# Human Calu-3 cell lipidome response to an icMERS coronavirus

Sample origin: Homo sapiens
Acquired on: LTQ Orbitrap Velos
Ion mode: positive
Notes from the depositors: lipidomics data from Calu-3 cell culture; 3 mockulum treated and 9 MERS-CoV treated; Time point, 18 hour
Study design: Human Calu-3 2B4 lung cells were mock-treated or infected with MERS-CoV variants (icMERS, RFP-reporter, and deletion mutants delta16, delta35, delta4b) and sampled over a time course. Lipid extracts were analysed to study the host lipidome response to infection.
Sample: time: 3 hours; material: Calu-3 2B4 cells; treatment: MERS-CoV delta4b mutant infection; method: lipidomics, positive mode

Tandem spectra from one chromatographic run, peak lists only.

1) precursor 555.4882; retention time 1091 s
strong, 33-100%: 278.175. medium, 8-33%: 539.396, 261.255, 538.598, 548.149, 537.519, 243.163. weak, 0-8%: 328.199, 329.208, 327.318.

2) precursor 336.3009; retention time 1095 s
strong, 33-100%: 318.231, 319.342. medium, 8-33%: 280.174, 209.118, 259.176, 292.184, 252.260, 301.248, 231.139, 214.138.

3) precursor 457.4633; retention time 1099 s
strong, 33-100%: 229.236, 228.233, 230.239. weak, 0-8%: 327.687, 278.977, 178.942, 342.016, 127.848.

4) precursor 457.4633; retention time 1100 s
strong, 33-100%: 229.174, 230.170, 228.188.

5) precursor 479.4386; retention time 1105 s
strong, 33-100%: 251.164, 252.190, 250.223. medium, 8-33%: 461.471, 419.407. weak, 0-8%: 462.364, 421.296, 444.230, 340.253, 420.309.

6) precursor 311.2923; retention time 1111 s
strong, 33-100%: 151.031, 275.258, 165.123, 293.225, 109.011, 123.032. medium, 8-33%: 233.186, 95.056, 179.122, 137.092.

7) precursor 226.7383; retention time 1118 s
strong, 33-100%: 209.154, 191.124. weak, 0-8%: 210.176, 208.126, 109.044, 156.201, 192.081, 135.094, 111.089, 128.126.

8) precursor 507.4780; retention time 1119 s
strong, 33-100%: 489.504, 394.408, 393.436, 422.313, 490.507. medium, 8-33%: 447.325, 421.380, 433.518, 342.276, 278.189.

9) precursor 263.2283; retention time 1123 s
strong, 33-100%: 245.160. medium, 8-33%: 149.075, 179.066, 165.066, 189.121, 175.110, 122.981, 151.114. weak, 0-8%: 135.066, 246.191.

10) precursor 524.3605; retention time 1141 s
strong, 33-100%: 184.074, 185.077. medium, 8-33%: 186.078. weak, 0-8%: 273.180, 274.184, 104.107, 506.352.

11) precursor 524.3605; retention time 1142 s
strong, 33-100%: 506.370, 183.980. medium, 8-33%: 184.961, 185.968. weak, 0-8%: 273.117, 274.158, 504.443.

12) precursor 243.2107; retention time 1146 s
strong, 33-100%: 173.094, 187.129, 159.093, 161.069, 201.101, 215.134, 147.051, 145.064. medium, 8-33%: 175.122, 130.983.

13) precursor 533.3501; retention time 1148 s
strong, 33-100%: 488.448, 515.524, 525.004, 475.563, 516.593. medium, 8-33%: 480.393, 473.487, 392.470, 477.384, 401.340.

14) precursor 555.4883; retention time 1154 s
strong, 33-100%: 497.402, 278.243. medium, 8-33%: 261.275, 538.511, 498.310, 537.443, 243.269, 327.116, 547.133. weak, 0-8%: 495.503.

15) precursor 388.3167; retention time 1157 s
strong, 33-100%: 371.385, 370.206. medium, 8-33%: 325.322, 332.221, 343.123, 329.326, 328.180, 353.360, 372.321, 273.152.

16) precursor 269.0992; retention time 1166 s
strong, 33-100%: 251.173. medium, 8-33%: 252.317, 186.959. weak, 0-8%: 209.114, 123.105, 137.108, 211.199, 237.201, 169.130, 227.043.

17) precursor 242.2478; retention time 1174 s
strong, 33-100%: 242.245, 225.188. medium, 8-33%: 173.110, 224.252, 161.108, 159.091, 145.078, 147.148. weak, 0-8%: 207.189, 201.192.

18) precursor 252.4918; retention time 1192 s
strong, 33-100%: 235.185, 217.247. medium, 8-33%: 193.082, 236.190. weak, 0-8%: 234.234, 211.034, 218.249, 151.111, 136.959, 149.078.

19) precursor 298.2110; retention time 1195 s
strong, 33-100%: 280.223, 281.224. medium, 8-33%: 263.150. weak, 0-8%: 220.115, 239.253, 256.208, 262.273, 219.094, 251.159, 111.082.

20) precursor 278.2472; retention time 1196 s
strong, 33-100%: 261.221, 243.211. medium, 8-33%: 123.117, 95.085, 137.133, 109.101. weak, 0-8%: 177.165, 149.132, 163.148, 147.117.

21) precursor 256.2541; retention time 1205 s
strong, 33-100%: 239.220, 221.214. medium, 8-33%: 256.256, 238.281. weak, 0-8%: 219.221, 220.221, 165.103, 124.068.

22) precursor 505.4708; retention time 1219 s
strong, 33-100%: 184.073, 462.257, 128.954, 446.279, 198.975, 264.228, 446.210, 298.823. medium, 8-33%: 252.236, 192.115.

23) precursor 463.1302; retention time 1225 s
strong, 33-100%: 445.347, 446.269, 444.520. medium, 8-33%: 417.487, 193.012, 405.362, 365.302, 255.225, 419.260, 379.080.

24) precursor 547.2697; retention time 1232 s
strong, 33-100%: 491.295, 529.537, 530.484. medium, 8-33%: 220.958, 293.306, 489.203, 459.433, 418.258, 462.299, 465.180.

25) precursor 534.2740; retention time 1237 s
strong, 33-100%: 433.191. medium, 8-33%: 478.253, 489.211.

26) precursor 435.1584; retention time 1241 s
strong, 33-100%: 379.098, 337.136, 417.326. medium, 8-33%: 378.097, 322.932, 335.363, 375.190, 273.310, 321.081. weak, 0-8%: 377.294.

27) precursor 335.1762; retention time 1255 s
strong, 33-100%: 279.070, 317.246, 243.107. medium, 8-33%: 271.236, 195.076, 223.101, 281.141, 277.134. weak, 0-8%: 163.131, 164.944.

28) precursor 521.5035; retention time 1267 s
strong, 33-100%: 280.236. medium, 8-33%: 504.424, 242.261, 263.260. weak, 0-8%: 503.460, 245.248, 184.044.

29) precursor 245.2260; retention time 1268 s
strong, 33-100%: 176.115, 162.095, 190.148, 175.111, 164.127, 161.079, 148.054, 150.098, 147.088, 189.133.

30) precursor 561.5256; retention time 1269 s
strong, 33-100%: 281.266, 282.261, 280.270. medium, 8-33%: 264.232, 263.226. weak, 0-8%: 265.200, 246.242, 245.212, 247.268, 543.529.

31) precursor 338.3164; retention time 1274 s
strong, 33-100%: 321.338, 240.155, 320.256. medium, 8-33%: 282.219, 226.100, 242.117, 296.248, 278.233, 212.086, 310.347.

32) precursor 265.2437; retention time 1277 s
strong, 33-100%: 247.191. medium, 8-33%: 245.203, 246.210. weak, 0-8%: 151.039, 164.104, 109.987, 123.041, 165.069, 137.103, 124.112.

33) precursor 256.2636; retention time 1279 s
strong, 33-100%: 239.193, 221.165. weak, 0-8%: 220.245, 219.238, 172.223, 116.126, 100.007, 144.119, 186.159, 200.251.

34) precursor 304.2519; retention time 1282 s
strong, 33-100%: 287.257. medium, 8-33%: 269.227, 286.280, 203.167. weak, 0-8%: 189.136, 163.146, 259.322, 177.102, 191.150, 149.073.

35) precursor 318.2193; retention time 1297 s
strong, 33-100%: 300.242, 301.275. medium, 8-33%: 282.245, 208.965, 219.137, 272.294, 291.064. weak, 0-8%: 316.210, 283.267, 232.978.

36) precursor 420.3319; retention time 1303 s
strong, 33-100%: 403.314, 171.112. medium, 8-33%: 266.300.

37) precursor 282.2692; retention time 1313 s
strong, 33-100%: 265.225, 247.220. medium, 8-33%: 264.260. weak, 0-8%: 246.229, 245.230.

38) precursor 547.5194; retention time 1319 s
strong, 33-100%: 280.198. medium, 8-33%: 268.216, 263.164. weak, 0-8%: 245.224, 530.389, 443.229, 461.265.

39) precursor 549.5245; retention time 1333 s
strong, 33-100%: 281.185, 282.259, 280.208, 269.198. medium, 8-33%: 268.312, 531.464, 270.256, 264.258. weak, 0-8%: 263.165, 532.560.

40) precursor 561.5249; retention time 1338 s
strong, 33-100%: 281.256, 280.254, 282.230. medium, 8-33%: 543.479, 544.436, 264.238, 265.250, 461.308. weak, 0-8%: 246.197, 245.258.

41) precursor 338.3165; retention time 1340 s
strong, 33-100%: 321.302, 320.353, 296.268. medium, 8-33%: 302.310, 252.308, 278.198, 280.187, 254.235, 249.222, 279.133.

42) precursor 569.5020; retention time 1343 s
strong, 33-100%: 552.551, 551.494, 509.421, 483.303, 465.357, 484.426, 302.284, 553.596. medium, 8-33%: 485.313, 511.519.

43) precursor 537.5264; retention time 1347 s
strong, 33-100%: 269.222, 270.233, 268.211. medium, 8-33%: 520.216. weak, 0-8%: 519.469, 521.299, 504.209, 505.230.

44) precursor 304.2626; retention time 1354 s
strong, 33-100%: 287.245. medium, 8-33%: 269.210, 203.111. weak, 0-8%: 286.261, 189.114, 259.251, 163.201, 202.107, 220.184, 245.220.

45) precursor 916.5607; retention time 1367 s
strong, 33-100%: 581.243. medium, 8-33%: 637.306, 525.180. weak, 0-8%: 393.087.

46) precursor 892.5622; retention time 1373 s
strong, 33-100%: 581.243. medium, 8-33%: 637.306, 525.181, 256.264. weak, 0-8%: 393.087, 337.023.

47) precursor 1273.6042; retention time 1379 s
strong, 33-100%: 637.341, 581.270. medium, 8-33%: 525.229. weak, 0-8%: 469.195.

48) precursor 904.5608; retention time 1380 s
strong, 33-100%: 581.243. medium, 8-33%: 637.306, 525.180. weak, 0-8%: 393.087, 268.263, 337.024.

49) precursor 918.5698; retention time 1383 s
strong, 33-100%: 582.246, 583.249, 581.243. medium, 8-33%: 638.309, 639.312, 526.183, 527.188, 525.181, 637.307. weak, 0-8%: 393.087.

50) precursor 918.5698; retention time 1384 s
strong, 33-100%: 639.356, 638.388. medium, 8-33%: 637.407. weak, 0-8%: 281.211, 280.242, 582.313, 282.222, 583.303.

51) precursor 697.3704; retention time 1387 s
strong, 33-100%: 581.243, 637.307. medium, 8-33%: 659.291, 525.175. weak, 0-8%: 224.882, 426.706, 260.092, 311.227, 272.075, 474.453.

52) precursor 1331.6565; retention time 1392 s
strong, 33-100%: 1236.675, 1015.277, 696.660, 1247.423. medium, 8-33%: 1014.061, 1273.389. weak, 0-8%: 1147.870, 733.376.

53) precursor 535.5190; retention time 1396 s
strong, 33-100%: 280.242, 268.262. medium, 8-33%: 519.200, 256.295, 503.193, 517.445, 518.507. weak, 0-8%: 263.245, 281.058, 298.943.

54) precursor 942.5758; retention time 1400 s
strong, 33-100%: 581.243. medium, 8-33%: 525.177, 637.308, 306.854, 770.478, 659.286. weak, 0-8%: 162.190, 541.535, 537.932, 798.283.

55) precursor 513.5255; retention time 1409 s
strong, 33-100%: 257.267, 256.264, 258.270. weak, 0-8%: 301.798, 205.153.

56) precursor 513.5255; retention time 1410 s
strong, 33-100%: 257.236, 258.232, 256.253.

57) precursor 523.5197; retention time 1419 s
strong, 33-100%: 184.074, 104.107. medium, 8-33%: 506.361. weak, 0-8%: 258.111.

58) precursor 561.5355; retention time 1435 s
strong, 33-100%: 306.343, 544.559, 503.388, 543.561, 294.240. medium, 8-33%: 280.209, 476.914, 525.815, 461.291, 268.324.

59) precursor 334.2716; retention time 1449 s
strong, 33-100%: 304.261. medium, 8-33%: 334.272.

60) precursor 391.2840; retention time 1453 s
strong, 33-100%: 279.148, 148.980, 391.290, 195.101. medium, 8-33%: 373.429, 113.052, 251.101, 261.205, 166.982, 285.357.

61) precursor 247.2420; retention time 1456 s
strong, 33-100%: 135.053, 149.071, 247.245, 163.112, 177.118, 191.149, 121.032. medium, 8-33%: 165.146, 151.116, 95.030.

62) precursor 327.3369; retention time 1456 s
strong, 33-100%: 98.984. medium, 8-33%: 94.965, 221.802, 254.251, 209.094, 316.069, 158.965.

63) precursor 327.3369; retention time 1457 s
strong, 33-100%: 250.929. medium, 8-33%: 253.215, 268.222, 310.353, 282.353, 271.163, 209.077, 226.926, 133.086, 269.327.

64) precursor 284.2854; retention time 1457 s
strong, 33-100%: 267.201, 249.203, 266.228. medium, 8-33%: 248.221. weak, 0-8%: 247.212, 214.091, 213.147, 129.098, 228.185, 157.136.

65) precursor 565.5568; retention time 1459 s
strong, 33-100%: 283.255, 282.266, 284.228. weak, 0-8%: 266.222.

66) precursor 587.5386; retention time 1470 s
strong, 33-100%: 306.353, 282.285, 570.544, 446.327. medium, 8-33%: 569.582, 447.218, 527.402, 529.511, 552.671, 489.447.

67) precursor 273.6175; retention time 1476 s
strong, 33-100%: 256.213, 255.226, 257.188. medium, 8-33%: 179.121, 227.213, 97.107, 175.076, 245.177, 199.087, 212.198.

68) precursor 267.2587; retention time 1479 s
strong, 33-100%: 249.247, 248.266. medium, 8-33%: 97.035, 152.175, 247.251. weak, 0-8%: 150.101, 110.051, 95.055, 111.049, 112.074.

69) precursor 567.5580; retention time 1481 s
strong, 33-100%: 284.257, 285.260, 283.240. medium, 8-33%: 286.297, 282.235. weak, 0-8%: 507.397, 267.254, 427.068, 249.222, 268.258.

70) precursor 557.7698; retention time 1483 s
strong, 33-100%: 540.645, 539.384, 411.441. medium, 8-33%: 541.518, 497.373, 417.161, 498.370, 549.363, 460.298, 483.361.

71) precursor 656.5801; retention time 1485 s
strong, 33-100%: 339.287, 338.249, 638.646, 639.711. medium, 8-33%: 375.318, 610.770, 567.234, 515.727, 388.197, 278.223.

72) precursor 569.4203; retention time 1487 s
strong, 33-100%: 288.304. medium, 8-33%: 551.485, 552.448, 285.344, 284.318, 283.278. weak, 0-8%: 509.233, 527.337, 423.397, 511.509.

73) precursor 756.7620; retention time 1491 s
strong, 33-100%: 475.289, 697.542. medium, 8-33%: 738.636, 739.643, 538.260, 698.564, 474.266, 695.597, 183.993, 608.130.

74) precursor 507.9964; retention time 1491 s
strong, 33-100%: 367.321. medium, 8-33%: 104.107. weak, 0-8%: 336.326, 155.011, 184.073, 293.285, 216.064.

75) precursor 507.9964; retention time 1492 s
strong, 33-100%: 490.343, 367.321. weak, 0-8%: 489.568, 447.273, 421.222.

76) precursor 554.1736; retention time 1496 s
strong, 33-100%: 536.327, 537.412. medium, 8-33%: 414.344, 369.297, 535.498. weak, 0-8%: 284.289, 273.054, 449.355, 519.390, 282.294.

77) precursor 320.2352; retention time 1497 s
strong, 33-100%: 320.239. medium, 8-33%: 303.299. weak, 0-8%: 302.175, 285.323, 274.212, 238.147, 184.090, 177.128, 179.216, 262.186.

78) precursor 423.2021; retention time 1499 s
strong, 33-100%: 405.344. medium, 8-33%: 387.380. weak, 0-8%: 151.075, 377.380, 193.099, 363.306, 321.360, 391.422, 179.172.

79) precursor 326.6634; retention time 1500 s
strong, 33-100%: 250.888, 308.318, 309.212. medium, 8-33%: 174.975, 255.223, 267.255, 298.374, 310.309, 281.295, 183.035.

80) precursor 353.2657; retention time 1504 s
strong, 33-100%: 335.347, 151.117. medium, 8-33%: 165.121, 109.013, 233.236, 193.244, 265.150, 179.139, 293.367, 205.219.

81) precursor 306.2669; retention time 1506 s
strong, 33-100%: 289.220, 271.189. medium, 8-33%: 288.260. weak, 0-8%: 205.109, 191.118, 224.217, 135.084, 156.098, 177.187, 210.204.

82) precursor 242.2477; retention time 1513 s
strong, 33-100%: 225.197, 224.264. medium, 8-33%: 207.113, 102.032, 111.084, 197.136, 200.013. weak, 0-8%: 88.109, 135.108, 175.017.

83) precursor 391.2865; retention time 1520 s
strong, 33-100%: 279.064, 148.896, 391.282. medium, 8-33%: 113.055, 261.049, 373.394, 167.044, 71.090. weak, 0-8%: 335.226, 332.230.

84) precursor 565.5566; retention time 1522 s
strong, 33-100%: 283.256, 282.279, 284.242. weak, 0-8%: 266.202.

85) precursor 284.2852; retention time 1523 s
strong, 33-100%: 267.248, 249.237. medium, 8-33%: 266.265, 248.265. weak, 0-8%: 247.253, 214.150, 200.149, 150.126.

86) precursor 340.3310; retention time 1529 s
strong, 33-100%: 209.078, 186.022, 322.310, 95.085, 172.007, 128.954, 200.037, 305.071, 126.056, 195.898.

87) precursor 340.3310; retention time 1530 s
strong, 33-100%: 323.251, 269.204, 322.281. medium, 8-33%: 287.250, 266.276, 324.954. weak, 0-8%: 265.217, 310.292, 280.176, 298.371.

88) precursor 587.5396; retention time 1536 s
strong, 33-100%: 570.590, 569.479, 531.376, 532.308, 527.469, 487.296. medium, 8-33%: 530.335, 545.412, 306.336, 446.928.

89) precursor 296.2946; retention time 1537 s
strong, 33-100%: 279.232. medium, 8-33%: 247.214, 265.239, 278.233, 240.206, 261.181, 212.162, 226.173, 184.139, 198.175.

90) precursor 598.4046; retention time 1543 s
strong, 33-100%: 219.116, 220.127. medium, 8-33%: 581.286. weak, 0-8%: 525.210, 580.329, 524.227, 203.162.

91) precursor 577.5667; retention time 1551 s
strong, 33-100%: 559.565, 296.243, 560.559. medium, 8-33%: 569.224, 308.271, 360.246, 265.273, 561.573, 295.176. weak, 0-8%: 542.584.

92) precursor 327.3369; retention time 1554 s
strong, 33-100%: 98.984. medium, 8-33%: 174.992, 164.921, 219.973, 322.162, 167.891, 249.182, 109.064.

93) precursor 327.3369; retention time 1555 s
strong, 33-100%: 251.071, 309.385. medium, 8-33%: 310.381, 281.321, 291.303, 267.114, 282.355, 299.347, 133.103, 174.894.

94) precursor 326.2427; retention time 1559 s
strong, 33-100%: 308.322, 251.052, 309.274. medium, 8-33%: 298.353, 88.077, 280.286, 290.283, 266.189, 268.255, 281.207.

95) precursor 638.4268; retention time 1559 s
strong, 33-100%: 582.246, 526.183. medium, 8-33%: 184.074, 393.087, 394.089, 525.180, 581.242, 337.023. weak, 0-8%: 470.121, 128.954.

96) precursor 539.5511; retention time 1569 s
strong, 33-100%: 270.279, 184.073. medium, 8-33%: 128.954, 104.107, 234.918. weak, 0-8%: 185.077, 521.388, 315.368, 319.844, 104.050.

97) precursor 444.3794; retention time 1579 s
strong, 33-100%: 176.993. medium, 8-33%: 311.294, 365.302, 444.386. weak, 0-8%: 191.910, 332.167, 229.284, 286.073, 203.031, 383.193.

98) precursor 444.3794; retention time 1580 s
strong, 33-100%: 427.364, 176.961, 429.257, 384.367, 311.343. medium, 8-33%: 381.381, 327.373, 359.215, 385.339, 341.190.

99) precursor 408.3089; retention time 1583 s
strong, 33-100%: 363.312, 221.110, 250.153, 266.211, 362.385, 391.413. medium, 8-33%: 390.381, 249.187, 406.366, 348.234.

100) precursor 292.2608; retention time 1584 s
strong, 33-100%: 275.209. medium, 8-33%: 277.258, 257.293, 235.102, 276.262, 259.303, 191.197, 251.249. weak, 0-8%: 123.128, 137.028.

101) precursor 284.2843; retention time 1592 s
strong, 33-100%: 267.209, 249.229. medium, 8-33%: 266.244. weak, 0-8%: 247.225, 248.239, 228.267, 214.242, 171.127.

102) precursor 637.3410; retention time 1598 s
strong, 33-100%: 353.188, 165.031, 581.287. medium, 8-33%: 297.125, 525.224, 241.063, 637.342, 393.087, 337.024. weak, 0-8%: 525.159.

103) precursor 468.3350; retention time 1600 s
strong, 33-100%: 296.322, 468.336, 450.325, 294.315, 314.333, 295.319. medium, 8-33%: 312.326, 394.299, 313.330. weak, 0-8%: 164.921.

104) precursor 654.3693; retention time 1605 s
strong, 33-100%: 637.477, 636.759. medium, 8-33%: 511.476, 510.332, 398.355. weak, 0-8%: 594.445, 593.371, 596.328, 316.354, 614.374.

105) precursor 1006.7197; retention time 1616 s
strong, 33-100%: 295.176, 645.555, 659.581, 641.542, 277.222, 627.602, 623.579, 351.248, 515.368, 273.155.

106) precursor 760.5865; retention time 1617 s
strong, 33-100%: 183.952. medium, 8-33%: 505.107, 280.981, 504.137. weak, 0-8%: 429.111, 282.983, 282.071, 431.170, 503.093, 506.123.

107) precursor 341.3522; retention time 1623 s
strong, 33-100%: 128.954, 324.986. medium, 8-33%: 234.918, 325.986, 119.940, 196.023, 330.786, 283.251, 122.939, 109.102.

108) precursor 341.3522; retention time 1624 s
strong, 33-100%: 323.323, 306.338. medium, 8-33%: 313.320, 295.311, 325.234, 239.263, 269.247, 296.149, 326.140, 285.708.

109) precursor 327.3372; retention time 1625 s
strong, 33-100%: 309.312, 250.920, 310.282. medium, 8-33%: 285.323, 255.251, 299.307, 174.912, 267.020, 243.082, 197.031.

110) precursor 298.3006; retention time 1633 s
strong, 33-100%: 281.263, 263.245. medium, 8-33%: 280.269. weak, 0-8%: 261.233, 262.260, 242.304, 199.104, 185.134.

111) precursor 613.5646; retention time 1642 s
strong, 33-100%: 596.578. medium, 8-33%: 357.144, 595.548, 358.124, 356.090, 597.489, 571.438. weak, 0-8%: 529.138, 532.044, 502.520.

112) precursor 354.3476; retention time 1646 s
strong, 33-100%: 103.075, 285.010. medium, 8-33%: 266.999, 336.362. weak, 0-8%: 336.324, 162.119, 229.879, 234.246, 231.073, 149.050.

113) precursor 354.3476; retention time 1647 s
strong, 33-100%: 103.059, 336.307, 337.257, 175.048. medium, 8-33%: 319.393, 312.297, 267.044, 310.312. weak, 0-8%: 269.001, 138.090.

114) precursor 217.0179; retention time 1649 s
strong, 33-100%: 173.077, 199.085, 154.978, 157.012. medium, 8-33%: 129.033, 189.199. weak, 0-8%: 175.213, 175.955, 147.038, 158.005.

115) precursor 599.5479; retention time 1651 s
strong, 33-100%: 581.562, 582.393, 591.179, 515.313, 541.278. medium, 8-33%: 592.006, 536.400, 556.242, 539.382, 387.391.

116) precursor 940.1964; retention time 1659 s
strong, 33-100%: 566.169. medium, 8-33%: 584.293, 853.741, 340.090, 855.658, 880.661, 572.379. weak, 0-8%: 854.809, 921.761, 853.052.

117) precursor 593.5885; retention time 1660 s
strong, 33-100%: 298.294, 296.362, 297.299. medium, 8-33%: 510.429, 575.598, 576.627, 584.850, 585.647, 508.716. weak, 0-8%: 393.453.

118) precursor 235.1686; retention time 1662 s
strong, 33-100%: 217.184, 193.102. medium, 8-33%: 179.127, 175.095, 131.003, 188.974, 218.224, 95.117. weak, 0-8%: 199.128, 207.107.
